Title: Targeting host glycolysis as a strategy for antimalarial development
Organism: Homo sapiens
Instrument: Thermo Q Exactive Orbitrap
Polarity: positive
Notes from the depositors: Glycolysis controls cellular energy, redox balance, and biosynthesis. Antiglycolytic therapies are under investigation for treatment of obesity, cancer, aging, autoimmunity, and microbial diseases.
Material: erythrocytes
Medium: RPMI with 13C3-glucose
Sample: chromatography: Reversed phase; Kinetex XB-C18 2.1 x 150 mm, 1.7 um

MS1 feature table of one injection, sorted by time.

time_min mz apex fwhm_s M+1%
0.32 85.041 4.1e4 3 -
0.35 175.144 3.7e4 7 -
0.38 168.066 4.8e4 28 -
0.40 126.925 7.2e4 42 -
0.40 179.143 4.9e4 33 -
0.40 159.138 4.8e4 7 -
0.40 67.055 4.7e4 18 -
0.40 183.113 4.4e4 25 -
0.40 144.110 4.0e4 10 -
0.41 108.914 8.3e4 18 -
0.41 131.123 5.7e4 9 -
0.41 430.888 5.5e4 33 -
0.41 157.061 4.8e4 35 -
0.41 187.133 4.6e4 10 -
0.41 446.120 4.6e4 7 -
0.41 163.965 4.5e4 8 -
0.41 175.075 4.4e4 19 -
0.41 159.102 4.4e4 7 -
0.42 117.935 5.4e4 9 -
0.42 228.232 5.3e4 31 -
0.42 201.123 5.1e4 27 -
0.42 170.081 4.6e4 34 -
0.42 165.066 3.7e4 4 -
0.43 142.050 4.2e4 9 -
0.44 182.093 4.4e4 25 -
0.45 126.078 4.8e4 14 -
0.46 153.938 5.0e4 25 -
0.46 101.035 4.3e4 21 -
0.46 169.061 3.9e4 8 -
0.47 131.123 4.7e4 3 -
0.47 144.138 4.1e4 12 -
0.47 118.065 4.0e4 5 -
0.49 181.951 5.6e4 14 -
0.49 186.906 4.8e4 18 -
0.49 69.035 4.7e4 8 -
0.49 91.058 4.0e4 8 -
0.50 181.097 5.0e4 21 -
0.50 239.106 4.6e4 7 -
0.50 172.097 4.4e4 14 -
0.50 189.066 4.3e4 12 -
0.51 134.060 4.7e4 22 -
0.51 209.922 4.3e4 4 -
0.52 142.098 4.5e4 19 -
0.52 165.066 3.9e4 4 -
0.53 77.071 4.3e4 5 -
0.55 81.053 4.2e4 5 -
0.55 87.064 4.0e4 5 -
0.57 129.055 8.1e4 14 -
0.57 89.941 5.2e4 3 -
0.57 155.118 4.7e4 14 -
0.61 158.118 4.0e4 5 -
0.62 118.065 3.9e4 5 -
0.65 134.060 3.7e4 4 -
0.66 155.933 4.4e4 18 -
0.67 131.114 4.1e4 3 -
0.68 131.123 5.2e4 14 -
0.68 286.958 5.1e4 25 -
0.68 153.938 4.9e4 6 -
0.68 287.081 4.6e4 3 -
0.68 133.086 4.5e4 4 -
0.69 71.086 5.8e4 51 -
0.69 131.071 4.7e4 6 -
0.69 191.179 4.2e4 13 -
0.69 103.051 4.1e4 6 -
0.70 126.078 4.7e4 10 -
0.70 197.190 4.6e4 14 -
0.70 140.115 4.4e4 5 -
0.74 301.141 2.6e5 5 -
0.76 129.055 7.0e4 7 -
0.77 201.925 5.4e4 10 -
0.77 225.185 5.0e4 46 -
0.77 236.209 4.9e4 8 -
0.77 103.051 4.6e4 6 -
0.77 150.055 4.5e4 12 -
0.83 142.098 4.6e4 5 -
0.84 111.021 3.1e5 18 -
0.84 102.034 3.0e5 16 -
0.84 154.990 3.0e5 26 -
0.84 112.018 1.4e5 14 -
0.84 110.021 1.0e5 22 -
0.84 171.102 8.5e4 15 -
0.84 227.983 7.3e4 10 -
0.84 303.884 5.5e4 5 -
0.84 158.118 4.6e4 10 -
0.84 201.123 4.4e4 8 -
0.85 154.061 5.2e4 31 -
0.85 141.055 4.6e4 20 -
0.85 120.981 4.5e4 5 -
0.85 118.066 4.3e4 5 -
0.86 186.906 5.4e4 13 -
0.86 258.887 5.2e4 7 -
0.86 165.983 5.1e4 5 -
0.87 182.985 2.3e5 27 -
0.87 100.080 6.2e4 20 -
0.87 223.944 5.9e4 12 -
0.87 131.123 5.8e4 5 -
0.87 223.989 5.5e4 22 -
0.87 245.078 5.4e4 10 -
0.87 95.061 5.3e4 19 -
0.87 153.938 5.2e4 4 -
0.87 120.024 5.1e4 16 -
0.87 134.060 4.4e4 9 -
0.89 126.972 8.2e4 25 -
0.89 125.964 5.4e4 10 -
0.89 111.985 5.3e4 10 -
0.89 72.938 5.3e4 10 -
0.90 142.967 6.8e4 36 -
0.90 210.933 6.1e4 23 -
0.91 98.513 3.3e5 39 -
0.91 79.027 4.6e4 6 -
0.93 163.940 3.0e5 15 -
0.93 88.024 3.0e5 33 -
0.93 159.969 2.8e5 33 -
0.93 143.959 2.4e5 16 -
0.93 153.956 1.9e5 20 -
0.93 152.983 1.5e5 3 -
0.93 159.965 1.0e5 24 -
0.93 163.965 1.0e5 14 -
0.93 140.962 9.8e4 16 -
0.93 111.969 8.6e4 31 -
0.93 118.968 7.9e4 20 -
0.94 251.829 3.3e5 7 -
0.94 116.972 3.2e5 24 -
0.94 161.970 2.4e5 21 -
0.94 193.048 2.1e5 3 -
0.94 135.006 1.3e5 3 -
0.94 156.975 1.1e5 4 -
0.94 205.097 9.4e4 14 -
0.95 139.988 3.2e5 24 -
0.95 153.016 3.1e5 4 -
0.95 207.986 2.6e5 5 -
0.95 252.884 2.5e5 4 -
0.95 176.033 2.4e5 4 -
0.95 101.978 2.3e5 4 -
0.95 203.007 2.3e5 5 -
0.95 97.992 1.8e5 23 -
0.95 184.970 1.8e5 5 -
0.95 81.521 1.8e5 14 -
0.95 254.881 1.6e5 3 -
0.95 236.926 1.5e5 3 -
0.95 145.001 1.5e5 3 -
0.95 198.209 1.3e5 5 -
0.95 101.532 1.3e5 5 -
0.95 76.965 1.3e5 3 -
0.95 141.983 1.2e5 20 -
0.95 155.014 1.2e5 3 -
0.95 198.001 1.0e5 3 -
0.95 98.962 7.8e4 24 -
0.95 112.967 7.6e4 18 -
0.96 262.913 3.4e5 4 -
0.96 167.013 3.3e5 19 -
0.96 74.033 3.1e5 5 -
0.96 164.067 3.1e5 6 -
0.96 186.061 2.6e5 5 -
0.96 108.558 2.5e5 4 -
0.96 184.030 2.4e5 3 -
0.96 98.551 2.4e5 5 -
0.96 112.539 2.2e5 7 -
0.96 250.961 2.0e5 4 -
0.96 137.012 1.9e5 5 -
0.96 186.981 1.9e5 19 -
0.96 225.937 1.9e5 3 -
0.96 248.953 1.7e5 3 -
0.96 74.034 1.6e5 5 -
0.96 200.923 1.6e5 3 -
0.96 112.986 1.6e5 4 -
0.96 264.910 1.5e5 4 -
0.96 165.051 1.5e5 4 -
0.96 96.972 1.5e5 3 -
0.96 121.985 1.4e5 3 -
0.96 172.046 1.4e5 3 -
0.96 161.030 1.4e5 5 -
0.96 203.976 1.2e5 3 -
0.96 92.026 1.2e5 4 -
0.96 177.025 1.2e5 3 -
0.96 167.005 1.1e5 3 -
0.96 95.546 8.8e4 5 -
0.96 280.879 8.7e4 3 -
0.97 168.445 3.4e5 6 20
0.97 89.524 3.2e5 6 -
0.97 80.035 3.1e5 8 -
0.97 68.983 2.9e5 5 -
0.97 146.996 2.9e5 5 -
0.97 142.035 2.7e5 5 -
0.97 87.045 2.7e5 4 -
0.97 84.038 2.6e5 5 -
0.97 174.025 2.4e5 5 -
0.97 93.603 2.2e5 5 -
0.97 192.062 2.0e5 7 -
0.97 235.966 1.8e5 3 -
0.97 198.926 1.8e5 3 -
0.97 244.947 1.7e5 4 -
0.97 160.046 1.7e5 5 -
0.97 272.943 1.7e5 7 -
0.97 170.066 1.5e5 3 -
0.97 149.030 1.5e5 4 -
0.97 214.005 1.2e5 3 -
0.97 115.012 1.2e5 4 -
0.97 102.116 9.2e4 5 -
0.97 183.062 9.1e4 3 -
0.97 132.051 9.1e4 3 -
0.97 158.012 8.6e4 3 -
0.99 77.009 3.0e5 6 -
0.99 85.089 2.1e5 7 -
0.99 71.532 2.0e5 7 -
0.99 171.099 1.6e5 8 -
0.99 89.546 1.3e5 4 -
0.99 267.013 1.3e5 4 -
0.99 114.988 1.3e5 3 -
0.99 92.542 1.1e5 5 -
1.00 123.595 2.1e5 10 -
1.00 217.047 1.6e5 11 -
1.00 286.959 1.2e5 3 -
1.01 310.837 2.2e5 4 -
1.01 116.891 1.5e5 7 -
1.01 312.835 1.3e5 3 -
1.01 98.919 1.3e5 3 -
1.01 213.146 1.0e5 8 -
1.01 185.115 9.7e4 8 -
1.02 334.911 2.5e5 4 -
1.02 268.960 1.9e5 5 -
1.02 250.868 1.5e5 6 -
1.02 284.934 1.2e5 3 -
1.02 446.812 9.7e4 3 -
1.03 440.867 2.9e5 5 -
1.03 220.931 2.2e5 5 -
1.03 204.957 2.1e5 5 -
1.03 350.885 2.0e5 3 -
1.03 245.079 2.0e5 11 -
1.03 414.215 1.7e5 10 -
1.03 374.877 1.3e5 3 -
1.03 508.855 1.3e5 3 -
1.03 418.873 1.3e5 3 -
1.03 318.938 1.3e5 3 -
1.03 324.862 1.2e5 4 -
1.03 402.899 1.2e5 3 -
1.03 268.840 1.1e5 6 -
1.03 486.860 1.0e5 3 -
1.03 196.878 9.0e4 3 -
1.04 540.803 3.2e5 5 -
1.04 488.790 2.4e5 5 -
1.04 524.829 2.3e5 5 -
1.04 99.532 2.0e5 24 -
1.04 356.906 1.9e5 4 -
1.04 406.825 1.6e5 5 -
1.04 676.778 1.4e5 3 -
1.04 542.801 1.3e5 4 -
1.04 558.775 1.3e5 4 -
1.04 592.816 1.2e5 3 -
1.04 424.893 1.0e5 3 -
1.04 778.709 9.9e4 3 -
1.04 610.788 9.6e4 3 -
1.04 442.864 9.3e4 3 -
1.04 232.897 8.8e4 3 -
1.05 79.991 1.3e5 7 -
1.05 724.699 9.7e4 3 -
1.06 556.777 2.6e5 5 -
1.06 624.764 2.4e5 5 -
1.06 122.929 2.4e5 4 -
1.06 608.790 2.1e5 5 -
1.06 692.752 2.0e5 5 -
1.06 708.726 1.9e5 5 -
1.06 640.739 1.7e5 3 -
1.06 490.787 1.3e5 4 -
1.06 776.712 1.2e5 3 -
1.06 626.762 1.2e5 4 -
1.06 760.739 1.2e5 3 -
1.06 710.724 1.1e5 3 -
1.06 586.714 1.1e5 5 -
1.06 792.686 1.1e5 3 -
1.06 860.673 1.0e5 3 -
1.06 794.686 9.6e4 3 -
1.06 642.737 9.5e4 3 -
1.06 572.753 9.4e4 3 -
1.06 468.807 8.7e4 5 -
1.06 196.857 7.3e4 4 -
1.06 169.095 6.9e4 3 -
1.07 336.844 2.9e5 5 -
1.07 282.816 2.7e5 7 -
1.07 432.767 2.7e5 6 -
1.07 500.755 2.5e5 7 -
1.07 416.793 2.5e5 7 -
1.07 516.729 2.1e5 6 -
1.07 502.752 1.8e5 6 -
1.07 229.120 1.8e5 8 -
1.07 484.781 1.8e5 7 -
1.07 720.690 1.7e5 5 -
1.07 584.716 1.6e5 6 -
1.07 518.727 1.5e5 6 -
1.07 434.765 1.5e5 6 -
1.07 418.791 1.5e5 6 -
1.07 738.662 1.4e5 4 -
1.07 652.703 1.4e5 5 -
1.07 568.742 1.3e5 5 -
1.07 400.820 1.3e5 5 -
1.07 704.715 1.2e5 3 -
1.07 736.665 1.2e5 5 -
1.07 668.677 1.2e5 5 -
1.07 670.675 1.2e5 4 -
1.07 820.624 1.2e5 3 -
1.07 532.702 1.1e5 3 -
1.07 636.730 1.1e5 5 -
1.07 199.048 1.1e5 5 -
1.07 570.740 1.1e5 4 -
1.07 654.701 1.0e5 5 -
1.07 600.690 1.0e5 3 -
1.07 552.769 9.5e4 5 -
1.07 212.852 9.1e4 7 -
1.07 752.638 8.9e4 3 -
1.07 872.637 8.4e4 3 -
1.07 602.688 7.9e4 4 -
1.07 285.146 7.4e4 5 -
1.08 223.025 3.2e5 5 -
1.08 360.958 2.3e5 5 -
1.08 171.053 2.0e5 7 -
1.08 244.924 1.7e5 5 -
1.08 138.032 1.7e5 9 -
1.08 158.964 1.6e5 5 -
1.08 632.783 1.6e5 4 -
1.08 351.099 1.6e5 7 -
1.08 177.061 1.4e5 7 -
1.08 788.676 1.2e5 5 -
1.08 530.849 1.2e5 5 -
1.08 712.652 1.2e5 3 -
1.08 362.830 1.1e5 3 -
1.08 483.076 1.1e5 5 -
1.08 153.100 1.1e5 8 -
1.08 486.778 1.1e5 5 -
1.08 722.688 1.1e5 4 -
1.08 772.702 9.4e4 3 -
1.08 150.977 6.7e4 3 -
1.09 782.733 3.4e5 4 -
1.09 882.668 3.4e5 4 -
1.09 530.754 3.3e5 4 -
1.09 780.639 2.8e5 4 -
1.09 226.952 2.8e5 7 -
1.09 800.705 2.4e5 4 -
1.09 446.792 2.4e5 4 -
1.09 227.116 2.4e5 5 -
1.09 866.693 2.4e5 4 -
1.09 514.780 2.3e5 4 -
1.09 698.771 2.2e5 5 -
1.09 210.882 2.2e5 5 -
1.09 716.744 2.2e5 4 -
1.09 628.691 2.2e5 3 -
1.09 862.602 2.1e5 4 -
1.09 344.984 2.1e5 5 -
1.09 898.642 2.0e5 4 -
1.09 284.137 1.9e5 5 -
1.09 682.702 1.9e5 4 -
1.09 614.810 1.9e5 5 -
1.09 710.654 1.8e5 3 -
1.09 546.728 1.7e5 3 -
1.09 884.667 1.7e5 4 -
1.09 231.099 1.6e5 10 -
1.09 310.913 1.6e5 5 -
1.09 328.885 1.6e5 3 -
1.09 462.766 1.6e5 3 -
1.09 430.818 1.5e5 4 -
1.09 666.728 1.5e5 3 -
1.09 378.900 1.5e5 5 -
1.09 614.715 1.5e5 3 -
1.09 804.650 1.4e5 5 -
1.09 750.691 1.3e5 3 -
1.09 211.007 1.3e5 5 -
1.09 376.932 1.3e5 3 -
1.09 806.649 1.3e5 5 -
1.09 698.676 1.2e5 3 -
1.09 396.872 1.1e5 5 -
1.09 834.653 1.1e5 3 -
1.09 582.767 1.1e5 3 -
1.09 784.731 1.1e5 3 -
1.09 548.822 1.1e5 3 -
1.09 276.996 1.1e5 3 -
1.09 868.693 1.0e5 3 -
1.09 498.805 1.0e5 3 -
1.09 183.053 9.9e4 4 -
1.09 512.906 9.9e4 3 -
1.09 225.064 9.6e4 4 -
1.09 66.082 9.4e4 3 -
1.09 108.949 9.4e4 5 -
1.11 231.989 3.1e5 5 -
1.11 235.057 3.0e5 5 -
1.11 126.921 2.8e5 5 -
1.11 166.951 2.4e5 7 -
1.11 249.052 2.4e5 9 -
1.11 216.015 2.3e5 5 -
1.11 598.741 1.8e5 4 -
1.11 246.181 1.5e5 7 -
1.11 766.664 1.4e5 3 -
1.11 194.033 1.4e5 7 -
1.11 850.720 1.3e5 4 -
1.11 766.759 1.2e5 3 -
1.11 823.667 7.4e4 3 -
1.12 325.177 2.1e5 10 -
1.13 233.079 3.2e5 14 -
1.13 253.120 2.9e5 10 -
1.13 110.072 2.9e5 14 -
1.13 395.206 2.1e5 3 -
1.13 201.089 1.9e5 9 -
